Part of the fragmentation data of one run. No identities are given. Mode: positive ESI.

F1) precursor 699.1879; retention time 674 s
117.096 57 | 351.242 61 | 371.258 39 | 380.263 88 | 380.766 30 | 389.270 71 | 409.285 99 | 409.792 46 | 438.308 83 | 438.810 45 | 447.311 68 | 467.331 100 | 467.830 63 | 496.355 64 | 505.357 33 | 525.371 51 | 525.876 46 | 621.444 31

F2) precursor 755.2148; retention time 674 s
424.286 3 | 453.311 3 | 453.814 3 | 467.338 5 | 482.334 3 | 482.838 3 | 489.345 2 | 511.357 4 | 597.907 2 | 706.182 19 | 706.517 31 | 706.848 23 | 707.185 9 | 707.519 5 | 707.600 3 | 709.511 2 | 735.873 3 | 755.217 100

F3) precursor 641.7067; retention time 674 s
90.984 12 | 186.140 14 | 200.880 13 | 202.144 13 | 313.212 27 | 360.730 16 | 367.243 20 | 396.945 13 | 403.266 16 | 420.951 13 | 447.788 13 | 497.336 12 | 505.336 15 | 571.379 15 | 576.294 17 | 576.409 13 | 637.342 30 | 641.714 100

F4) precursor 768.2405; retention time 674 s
389.275 19 | 417.283 33 | 438.311 19 | 446.306 18 | 447.316 19 | 504.349 28 | 504.854 20 | 505.350 21 | 518.366 19 | 525.375 18 | 533.881 25 | 591.414 17 | 706.513 23 | 720.856 89 | 721.194 100 | 721.523 61 | 721.860 23 | 765.218 19

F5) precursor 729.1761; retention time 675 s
505.382 4 | 705.712 4 | 706.175 66 | 706.331 4 | 706.512 100 | 706.654 7 | 706.848 53 | 707.182 28 | 707.512 17 | 707.858 7 | 708.965 4 | 718.762 3 | 725.574 4 | 725.870 5 | 726.191 5 | 726.536 6 | 726.869 4 | 727.212 4

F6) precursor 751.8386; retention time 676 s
409.287 8 | 424.287 11 | 438.304 10 | 453.312 8 | 460.314 9 | 467.336 10 | 482.335 8 | 496.853 9 | 540.897 9 | 563.397 9 | 569.912 8 | 706.176 100 | 706.514 91 | 706.845 88 | 707.181 29 | 707.515 25 | 749.868 9 | 750.207 8

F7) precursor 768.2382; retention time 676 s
186.133 33 | 380.264 31 | 388.766 26 | 409.281 31 | 417.281 38 | 446.314 25 | 477.331 27 | 504.345 44 | 533.372 25 | 679.498 27 | 706.179 28 | 720.394 26 | 720.863 91 | 721.189 100 | 721.525 50 | 721.862 46 | 737.530 28 | 765.218 26

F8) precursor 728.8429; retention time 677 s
447.313 4 | 686.823 4 | 706.177 71 | 706.303 4 | 706.513 100 | 706.617 5 | 706.847 66 | 706.965 4 | 707.186 22 | 707.314 5 | 707.517 10 | 707.855 9 | 711.249 5 | 725.188 13 | 725.527 4 | 725.869 11 | 726.106 4 | 726.204 10

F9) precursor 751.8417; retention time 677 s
395.267 6 | 395.764 8 | 419.280 7 | 438.308 8 | 453.319 10 | 467.329 7 | 482.335 7 | 496.350 10 | 505.356 8 | 540.387 8 | 679.489 8 | 706.180 67 | 706.514 100 | 706.849 68 | 707.183 27 | 707.515 19 | 737.541 7 | 750.207 7

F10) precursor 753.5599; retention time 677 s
117.095 8 | 337.726 8 | 361.232 8 | 380.265 8 | 409.288 9 | 424.292 9 | 453.319 8 | 467.330 10 | 496.350 7 | 505.355 7 | 525.374 9 | 706.178 79 | 706.513 100 | 706.644 8 | 706.849 61 | 707.183 27 | 707.525 9 | 737.534 9

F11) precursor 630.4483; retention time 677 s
90.980 13 | 177.119 20 | 243.152 14 | 301.282 15 | 352.915 16 | 394.769 13 | 402.777 16 | 409.284 14 | 411.275 13 | 422.968 12 | 425.216 17 | 438.819 18 | 439.297 12 | 504.333 14 | 525.361 18 | 540.427 15 | 627.025 15 | 630.447 100

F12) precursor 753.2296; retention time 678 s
366.244 9 | 389.271 8 | 409.286 8 | 438.307 10 | 447.313 10 | 453.319 11 | 453.814 9 | 496.343 8 | 505.362 8 | 511.361 9 | 540.380 9 | 679.492 9 | 706.183 94 | 706.516 100 | 706.852 84 | 707.186 30 | 707.518 14 | 750.877 12

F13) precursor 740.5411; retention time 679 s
117.099 3 | 157.132 3 | 163.001 3 | 186.159 3 | 208.149 3 | 233.182 3 | 357.240 3 | 447.320 3 | 496.359 3 | 497.355 3 | 547.387 3 | 612.438 3 | 687.841 4 | 720.859 13 | 720.936 4 | 721.186 8 | 736.517 3 | 740.540 100

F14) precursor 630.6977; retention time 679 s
158.974 20 | 163.003 21 | 173.110 17 | 255.068 21 | 367.895 17 | 380.271 20 | 391.168 25 | 408.776 18 | 411.280 17 | 460.825 17 | 467.329 28 | 469.987 20 | 517.346 17 | 519.379 36 | 583.912 23 | 626.449 18 | 628.785 19 | 630.703 100

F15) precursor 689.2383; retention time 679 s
108.090 26 | 117.096 27 | 133.006 15 | 175.145 21 | 186.128 23 | 195.156 19 | 378.254 24 | 426.275 20 | 467.328 27 | 505.362 16 | 540.377 16 | 677.230 16 | 679.508 17 | 686.257 23 | 686.837 68 | 687.171 100 | 687.510 37 | 689.240 85

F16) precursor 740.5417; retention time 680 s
117.096 2 | 177.126 2 | 351.238 2 | 389.270 2 | 402.773 3 | 409.287 4 | 431.294 4 | 431.799 3 | 467.328 3 | 491.347 3 | 518.362 2 | 576.900 2 | 621.443 2 | 720.857 3 | 721.531 6 | 737.290 2 | 737.536 4 | 740.541 100

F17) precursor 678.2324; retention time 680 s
351.770 9 | 352.225 9 | 389.256 10 | 410.275 9 | 417.281 12 | 439.303 11 | 443.167 10 | 482.329 9 | 483.328 9 | 505.358 12 | 533.393 13 | 547.425 10 | 555.384 9 | 592.404 11 | 637.523 9 | 662.561 9 | 675.529 9 | 678.228 100

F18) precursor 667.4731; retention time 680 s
158.102 18 | 158.972 11 | 170.946 10 | 230.165 10 | 235.165 12 | 243.825 10 | 379.767 12 | 395.268 20 | 439.310 11 | 440.282 14 | 454.320 14 | 467.329 14 | 555.405 11 | 576.414 10 | 620.433 16 | 631.206 10 | 663.454 14 | 667.474 100

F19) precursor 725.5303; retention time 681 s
117.096 6 | 175.144 4 | 313.213 5 | 380.263 4 | 429.304 5 | 447.309 4 | 525.373 5 | 689.738 4 | 706.186 36 | 706.518 43 | 706.851 18 | 707.188 9 | 707.511 4 | 721.523 6 | 721.865 14 | 722.195 7 | 722.515 5 | 725.529 100

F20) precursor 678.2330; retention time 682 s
117.097 12 | 175.143 11 | 313.209 9 | 330.203 9 | 348.226 8 | 395.762 13 | 401.948 9 | 404.751 9 | 438.308 12 | 453.312 13 | 546.728 12 | 555.391 8 | 562.382 15 | 598.929 11 | 607.437 9 | 649.440 10 | 649.810 9 | 678.231 100

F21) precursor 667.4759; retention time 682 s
156.079 9 | 158.969 11 | 177.125 8 | 215.169 8 | 331.224 9 | 374.236 7 | 388.260 15 | 389.272 7 | 448.281 9 | 455.996 8 | 464.654 8 | 514.669 8 | 519.356 9 | 565.725 7 | 584.409 8 | 630.953 9 | 667.477 100

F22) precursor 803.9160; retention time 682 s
103.081 4 | 233.838 4 | 419.265 5 | 518.863 5 | 555.387 5 | 584.412 5 | 621.457 4 | 706.173 6 | 706.519 6 | 706.882 4 | 754.881 26 | 754.974 4 | 755.216 31 | 755.551 20 | 755.881 13 | 756.213 10 | 784.324 5 | 803.918 100

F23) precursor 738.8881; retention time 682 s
117.096 96 | 371.255 55 | 402.275 63 | 402.774 54 | 431.295 60 | 447.317 67 | 460.323 86 | 467.329 54 | 489.345 70 | 496.847 76 | 525.871 72 | 547.389 71 | 679.495 76 | 736.205 100 | 736.531 59 | 736.772 99 | 737.026 61 | 737.279 65

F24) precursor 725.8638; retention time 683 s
313.216 3 | 351.240 3 | 371.256 3 | 409.282 3 | 438.305 5 | 447.315 3 | 496.858 3 | 524.367 3 | 525.883 3 | 554.394 3 | 554.900 3 | 621.450 3 | 706.179 16 | 706.519 14 | 706.856 14 | 707.192 3 | 707.846 3 | 725.863 100

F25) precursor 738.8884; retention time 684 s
380.262 78 | 402.782 55 | 409.289 83 | 431.298 66 | 431.808 69 | 438.307 60 | 447.313 62 | 467.334 92 | 489.347 70 | 491.341 64 | 496.348 62 | 518.366 57 | 547.383 80 | 735.874 61 | 736.520 64 | 736.760 100 | 737.016 71 | 737.265 84

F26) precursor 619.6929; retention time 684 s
99.083 16 | 121.075 17 | 275.150 15 | 361.240 15 | 371.273 15 | 374.232 15 | 381.253 18 | 391.227 14 | 425.216 19 | 432.283 17 | 462.304 16 | 476.024 17 | 478.018 15 | 493.314 16 | 540.032 27 | 558.030 16 | 617.455 21 | 619.688 100

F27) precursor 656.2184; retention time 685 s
133.090 12 | 148.991 9 | 187.028 9 | 350.247 10 | 387.273 9 | 407.274 9 | 445.303 11 | 482.837 14 | 529.010 8 | 540.388 13 | 554.396 10 | 555.888 14 | 605.920 9 | 612.545 9 | 650.457 10 | 653.222 14 | 653.717 8 | 656.218 100

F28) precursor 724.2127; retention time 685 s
117.096 40 | 157.129 42 | 175.140 39 | 331.225 50 | 389.269 57 | 409.286 59 | 438.310 52 | 438.809 46 | 447.313 56 | 467.331 100 | 496.354 50 | 496.856 44 | 554.393 66 | 679.497 40 | 720.855 61 | 721.189 96 | 721.525 61 | 722.197 45

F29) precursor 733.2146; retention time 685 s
115.082 48 | 175.140 48 | 233.186 47 | 371.259 56 | 373.251 97 | 375.247 42 | 402.278 67 | 409.286 90 | 431.296 44 | 431.800 63 | 433.298 42 | 438.306 100 | 439.307 42 | 447.309 45 | 460.822 51 | 489.349 61 | 525.386 48 | 731.186 57

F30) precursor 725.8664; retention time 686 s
99.084 1 | 117.099 1 | 186.133 2 | 380.262 1 | 389.272 2 | 409.284 3 | 438.311 4 | 447.317 2 | 467.330 3 | 467.832 2 | 496.354 2 | 505.360 2 | 525.373 3 | 622.446 1 | 679.490 2 | 706.175 2 | 706.853 1 | 725.866 100

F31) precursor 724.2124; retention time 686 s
186.134 67 | 380.266 97 | 380.771 65 | 389.271 100 | 409.286 80 | 438.309 83 | 438.807 50 | 447.315 77 | 467.332 85 | 467.831 69 | 496.354 49 | 496.856 59 | 505.362 71 | 525.370 52 | 554.397 79 | 554.895 47 | 563.400 81 | 721.190 47

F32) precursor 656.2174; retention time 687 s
153.091 8 | 158.968 11 | 396.273 13 | 422.283 12 | 435.967 8 | 476.303 11 | 483.334 13 | 509.688 8 | 510.357 9 | 520.877 9 | 555.379 11 | 610.429 8 | 613.424 9 | 621.444 10 | 649.957 10 | 652.697 9 | 654.481 9 | 656.216 100

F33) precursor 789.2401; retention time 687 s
359.247 4 | 373.752 4 | 388.258 5 | 453.312 4 | 496.351 4 | 504.343 6 | 533.900 5 | 562.387 5 | 612.939 5 | 725.505 6 | 725.873 4 | 726.542 4 | 740.213 7 | 740.540 25 | 740.875 23 | 741.211 15 | 741.541 5 | 789.242 100

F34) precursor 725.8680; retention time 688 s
313.216 1 | 380.264 2 | 389.270 2 | 409.286 2 | 438.309 2 | 438.811 2 | 447.314 2 | 467.332 3 | 467.833 2 | 487.358 1 | 496.355 2 | 496.857 1 | 505.358 2 | 525.375 2 | 583.925 1 | 621.449 1 | 680.495 1 | 725.868 100

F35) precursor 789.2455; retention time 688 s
409.286 4 | 438.310 3 | 446.315 3 | 453.317 3 | 475.332 3 | 483.348 3 | 489.337 3 | 562.911 3 | 593.417 3 | 725.528 6 | 725.862 4 | 740.206 9 | 740.541 25 | 740.876 14 | 741.205 10 | 741.543 6 | 741.897 3 | 789.245 100

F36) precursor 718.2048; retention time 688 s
117.096 46 | 233.188 47 | 351.241 47 | 351.746 65 | 380.261 52 | 380.770 63 | 409.289 80 | 438.311 62 | 447.317 43 | 467.330 100 | 468.338 43 | 496.354 89 | 525.377 79 | 554.396 50 | 563.400 55 | 612.456 45 | 679.490 44 | 714.759 50

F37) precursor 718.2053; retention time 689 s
117.097 42 | 175.142 46 | 351.240 45 | 371.255 29 | 380.265 47 | 389.269 78 | 409.291 100 | 429.303 41 | 438.310 84 | 438.814 34 | 445.294 41 | 447.319 49 | 467.332 75 | 496.353 80 | 496.865 48 | 525.379 37 | 554.398 33 | 583.925 32

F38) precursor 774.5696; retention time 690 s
99.086 7 | 263.198 7 | 409.292 6 | 438.311 6 | 453.310 7 | 482.335 8 | 511.369 6 | 540.386 5 | 568.910 7 | 725.538 27 | 725.867 42 | 726.201 32 | 726.536 19 | 726.874 14 | 727.206 10 | 755.220 7 | 772.327 6 | 774.568 100

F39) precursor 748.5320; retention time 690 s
115.084 5 | 496.350 5 | 656.469 4 | 706.176 6 | 714.753 7 | 719.585 4 | 724.971 6 | 725.344 8 | 725.534 85 | 725.868 100 | 726.199 62 | 726.276 6 | 726.389 6 | 726.534 22 | 726.869 16 | 727.201 10 | 727.373 5 | 745.535 7

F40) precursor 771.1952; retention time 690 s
197.126 5 | 215.158 5 | 453.818 6 | 467.327 5 | 482.338 8 | 496.356 7 | 511.358 7 | 679.504 5 | 725.533 76 | 725.610 6 | 725.867 100 | 726.199 62 | 726.536 33 | 726.864 22 | 727.212 11 | 727.536 5 | 764.116 5 | 769.550 5

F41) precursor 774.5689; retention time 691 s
186.134 4 | 366.757 5 | 419.285 4 | 424.800 3 | 438.308 5 | 482.342 5 | 540.385 4 | 545.384 4 | 554.396 4 | 569.402 4 | 656.225 4 | 725.534 12 | 725.871 39 | 726.204 32 | 726.535 17 | 726.874 5 | 727.234 4 | 774.568 100

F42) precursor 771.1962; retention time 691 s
172.116 6 | 313.211 5 | 467.839 6 | 540.389 7 | 593.436 5 | 709.510 6 | 715.020 6 | 725.533 80 | 725.869 100 | 726.204 66 | 726.312 6 | 726.539 29 | 726.734 9 | 726.874 8 | 727.207 6 | 727.294 5 | 727.325 5 | 769.544 7

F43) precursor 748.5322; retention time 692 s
378.044 7 | 380.271 9 | 447.312 10 | 706.175 10 | 725.184 7 | 725.533 99 | 725.798 7 | 725.870 98 | 726.203 100 | 726.288 9 | 726.533 57 | 726.870 23 | 727.540 10 | 744.900 9 | 745.558 9 | 745.890 8 | 746.204 9 | 746.538 10

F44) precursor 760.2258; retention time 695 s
117.093 13 | 226.962 13 | 271.863 14 | 351.246 15 | 408.276 20 | 409.283 19 | 447.322 14 | 461.828 12 | 496.359 15 | 518.885 20 | 582.734 13 | 704.229 14 | 723.523 18 | 740.202 33 | 740.549 23 | 740.872 22 | 758.099 13 | 760.224 100

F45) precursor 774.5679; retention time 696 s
357.240 2 | 380.763 2 | 424.794 2 | 438.315 2 | 438.817 2 | 477.323 2 | 482.342 2 | 525.371 2 | 554.398 2 | 569.384 2 | 709.502 2 | 725.531 8 | 725.864 15 | 726.204 15 | 726.537 8 | 771.565 2 | 772.555 2 | 774.569 100

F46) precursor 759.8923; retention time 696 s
157.112 6 | 267.193 4 | 357.914 4 | 389.263 5 | 402.281 5 | 490.323 3 | 518.356 6 | 665.628 4 | 692.722 4 | 712.871 4 | 723.513 4 | 726.257 7 | 740.202 8 | 740.549 6 | 740.879 5 | 741.194 4 | 741.522 5 | 759.893 100

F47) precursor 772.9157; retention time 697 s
158.974 11 | 201.140 11 | 424.794 8 | 447.316 10 | 448.319 8 | 496.353 11 | 496.859 11 | 511.364 10 | 525.383 7 | 541.387 8 | 593.421 8 | 598.933 9 | 725.535 100 | 725.867 88 | 726.199 83 | 726.536 38 | 726.876 11 | 727.208 9

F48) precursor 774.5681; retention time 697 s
380.274 2 | 447.322 2 | 453.312 3 | 460.320 2 | 482.337 2 | 489.349 2 | 496.356 3 | 511.367 2 | 569.408 2 | 725.530 7 | 725.865 9 | 726.200 14 | 726.536 8 | 726.869 4 | 727.199 3 | 731.171 2 | 767.549 3 | 774.568 100

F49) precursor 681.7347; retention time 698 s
99.085 11 | 151.093 11 | 345.724 14 | 381.264 12 | 396.256 11 | 417.273 10 | 454.309 11 | 475.329 15 | 499.352 10 | 519.359 13 | 540.374 16 | 554.908 11 | 625.948 10 | 645.193 12 | 666.242 10 | 667.725 10 | 678.226 18 | 681.734 100

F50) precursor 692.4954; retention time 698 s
193.140 13 | 371.247 13 | 388.253 13 | 410.272 13 | 454.298 13 | 467.333 13 | 469.816 15 | 476.319 17 | 482.354 16 | 518.361 17 | 540.883 14 | 556.384 20 | 649.487 14 | 659.715 13 | 663.499 16 | 674.570 17 | 689.778 13 | 692.496 100

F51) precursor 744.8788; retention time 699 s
438.309 5 | 438.805 5 | 496.359 7 | 525.876 11 | 612.952 6 | 679.496 7 | 710.747 5 | 725.538 45 | 725.872 23 | 726.196 23 | 726.537 9 | 726.896 5 | 740.533 5 | 740.879 6 | 741.214 16 | 741.537 5 | 741.895 10 | 744.879 100

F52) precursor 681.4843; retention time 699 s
133.089 13 | 339.223 14 | 343.239 14 | 361.242 18 | 407.267 14 | 417.781 16 | 453.326 12 | 467.337 13 | 488.849 12 | 511.354 12 | 575.728 14 | 577.906 13 | 627.446 14 | 645.962 13 | 659.440 13 | 678.514 15 | 678.977 14 | 681.491 100

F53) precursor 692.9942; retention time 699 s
139.037 9 | 235.169 10 | 373.256 10 | 393.291 11 | 445.966 9 | 467.341 9 | 482.850 9 | 504.849 9 | 528.353 9 | 533.373 11 | 554.903 12 | 576.396 11 | 621.421 9 | 667.445 9 | 674.472 10 | 676.518 9 | 689.319 9 | 692.993 100

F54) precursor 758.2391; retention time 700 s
115.080 79 | 179.124 50 | 313.234 52 | 373.253 53 | 389.278 52 | 409.286 71 | 431.304 78 | 433.306 66 | 438.308 52 | 460.329 51 | 467.327 100 | 547.384 68 | 574.401 51 | 605.435 63 | 740.224 57 | 755.217 74 | 755.540 53 | 755.885 84

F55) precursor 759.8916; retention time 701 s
99.085 2 | 157.111 2 | 175.141 2 | 186.135 2 | 317.211 2 | 371.260 2 | 373.253 3 | 375.252 2 | 380.268 2 | 402.272 2 | 467.334 2 | 496.860 2 | 518.367 3 | 576.420 3 | 621.455 2 | 680.509 2 | 740.541 3 | 759.893 100

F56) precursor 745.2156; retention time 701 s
117.096 3 | 157.108 4 | 380.772 4 | 389.269 4 | 409.289 3 | 409.788 4 | 447.317 6 | 467.331 3 | 496.863 3 | 563.397 5 | 583.423 4 | 725.528 20 | 725.864 22 | 726.201 9 | 726.534 7 | 737.535 5 | 741.541 5 | 745.214 100

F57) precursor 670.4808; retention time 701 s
158.973 16 | 163.006 11 | 327.302 11 | 366.248 15 | 374.242 14 | 445.661 12 | 503.270 13 | 504.866 12 | 528.712 11 | 591.419 15 | 642.944 12 | 647.904 13 | 667.436 33 | 667.490 17 | 667.987 12 | 668.447 26 | 668.811 14 | 670.482 100

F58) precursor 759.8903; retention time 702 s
179.124 1 | 372.263 2 | 373.257 2 | 380.265 3 | 380.762 2 | 389.276 2 | 438.808 2 | 460.319 2 | 460.832 2 | 467.326 2 | 496.348 2 | 525.368 2 | 547.397 3 | 563.407 2 | 605.435 2 | 607.427 2 | 738.549 2 | 759.891 100

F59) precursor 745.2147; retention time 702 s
175.141 3 | 186.129 3 | 380.262 3 | 380.766 3 | 389.267 3 | 409.283 5 | 438.308 3 | 438.809 2 | 447.317 4 | 496.865 3 | 525.380 5 | 621.439 4 | 692.742 2 | 725.528 9 | 725.866 6 | 726.202 5 | 726.529 3 | 745.214 100

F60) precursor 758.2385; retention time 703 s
117.098 59 | 273.203 65 | 344.236 63 | 375.252 74 | 389.266 75 | 431.298 91 | 438.809 67 | 447.315 76 | 448.327 54 | 460.322 57 | 460.826 88 | 467.332 81 | 489.342 54 | 518.364 100 | 525.374 97 | 547.893 71 | 554.399 57 | 679.495 54

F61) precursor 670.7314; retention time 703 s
90.980 8 | 403.289 5 | 410.777 8 | 417.281 6 | 423.285 6 | 430.283 6 | 431.975 7 | 446.983 6 | 453.313 15 | 477.335 6 | 497.337 7 | 533.377 8 | 618.925 6 | 634.477 6 | 667.431 10 | 667.733 6 | 668.435 7 | 670.729 100

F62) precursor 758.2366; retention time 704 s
117.100 60 | 259.165 54 | 342.741 58 | 375.258 100 | 402.276 69 | 431.804 68 | 433.299 69 | 438.810 58 | 447.315 85 | 460.827 59 | 467.332 62 | 467.836 66 | 489.346 79 | 496.352 67 | 525.380 70 | 549.393 76 | 554.395 63 | 737.536 56

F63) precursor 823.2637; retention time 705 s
87.049 8 | 251.737 8 | 323.947 10 | 371.259 8 | 417.286 7 | 439.302 12 | 497.357 11 | 518.873 8 | 534.370 7 | 554.405 7 | 562.402 8 | 745.552 12 | 759.870 8 | 759.943 8 | 772.567 8 | 774.561 36 | 774.901 8 | 823.265 100

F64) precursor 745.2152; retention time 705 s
117.096 2 | 186.133 2 | 380.268 2 | 389.271 2 | 409.287 2 | 438.309 3 | 447.315 2 | 467.332 3 | 496.355 2 | 496.858 2 | 503.347 2 | 525.381 2 | 621.451 2 | 641.465 1 | 679.497 2 | 725.869 2 | 737.541 2 | 745.215 100

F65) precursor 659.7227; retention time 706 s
87.049 9 | 192.040 7 | 197.128 9 | 325.077 7 | 391.944 7 | 395.779 7 | 401.953 10 | 450.343 7 | 466.290 7 | 475.322 9 | 475.827 9 | 540.391 8 | 546.915 7 | 637.897 8 | 642.446 10 | 645.212 7 | 651.450 7 | 659.720 100

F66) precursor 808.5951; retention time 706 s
133.094 8 | 194.128 6 | 402.296 5 | 425.279 5 | 475.326 6 | 482.835 6 | 533.368 6 | 583.410 8 | 649.446 5 | 744.866 7 | 745.216 6 | 759.550 14 | 759.891 40 | 760.220 28 | 760.562 16 | 760.912 6 | 790.848 5 | 808.591 100

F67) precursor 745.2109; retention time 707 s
351.240 2 | 380.264 2 | 389.264 2 | 409.290 2 | 438.308 3 | 438.807 2 | 447.314 2 | 467.325 4 | 467.835 2 | 496.355 3 | 496.851 2 | 525.373 2 | 525.878 3 | 554.391 2 | 583.414 2 | 621.443 2 | 737.537 2 | 745.211 100

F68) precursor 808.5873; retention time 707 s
179.122 5 | 263.215 5 | 417.296 10 | 446.305 6 | 518.372 4 | 525.370 5 | 547.386 5 | 621.439 4 | 737.517 5 | 738.540 5 | 745.566 6 | 759.549 15 | 759.889 17 | 760.223 14 | 760.552 11 | 760.886 7 | 799.685 6 | 808.586 100

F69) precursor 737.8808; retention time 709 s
117.092 47 | 186.131 43 | 273.194 34 | 380.261 48 | 389.270 36 | 409.284 89 | 438.303 100 | 448.309 33 | 467.327 82 | 467.825 45 | 496.346 82 | 496.848 32 | 505.355 64 | 516.368 44 | 524.868 32 | 525.877 47 | 554.390 36 | 583.411 58

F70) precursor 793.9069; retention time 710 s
453.316 7 | 489.331 9 | 518.868 11 | 525.385 9 | 659.719 9 | 744.386 8 | 744.872 51 | 745.010 8 | 745.204 71 | 745.308 10 | 745.538 62 | 745.874 41 | 746.204 20 | 746.537 21 | 746.871 7 | 747.388 9 | 774.571 9 | 793.909 100

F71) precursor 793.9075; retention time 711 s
216.982 6 | 389.272 5 | 424.287 6 | 424.792 4 | 438.304 11 | 447.309 5 | 453.254 4 | 468.352 5 | 737.529 6 | 744.669 5 | 744.874 29 | 745.207 50 | 745.541 52 | 745.787 5 | 745.875 49 | 746.211 9 | 750.561 5 | 793.908 100

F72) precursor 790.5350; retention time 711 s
157.129 8 | 380.759 9 | 395.266 7 | 424.296 7 | 467.328 7 | 482.323 8 | 525.372 8 | 555.399 8 | 569.903 7 | 744.690 8 | 744.867 83 | 745.208 100 | 745.539 52 | 745.872 37 | 746.213 14 | 746.541 15 | 787.579 8 | 788.910 8

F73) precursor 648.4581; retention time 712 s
87.050 16 | 174.139 16 | 195.008 16 | 203.080 16 | 255.178 16 | 294.948 16 | 315.206 16 | 365.737 19 | 371.253 24 | 395.291 15 | 474.330 19 | 525.868 17 | 540.652 18 | 569.417 19 | 583.933 16 | 632.940 18 | 644.990 18 | 648.453 100

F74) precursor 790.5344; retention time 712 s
395.260 7 | 453.308 9 | 467.825 7 | 511.363 10 | 525.380 7 | 680.488 7 | 744.544 6 | 744.751 7 | 744.873 93 | 745.206 100 | 745.541 89 | 745.875 50 | 746.210 18 | 746.560 15 | 746.875 6 | 747.201 6 | 764.893 8 | 788.223 7

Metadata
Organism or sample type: Mus musculus
Acquired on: maXis
Sample: method: C18 reverse phase, positive ESI LC-MS/MS; material: feces; treatment stage: Treatment; time: day of treatment: d7; treatment: 6SL in drinking water
Keywords: Metabolomics
Accession: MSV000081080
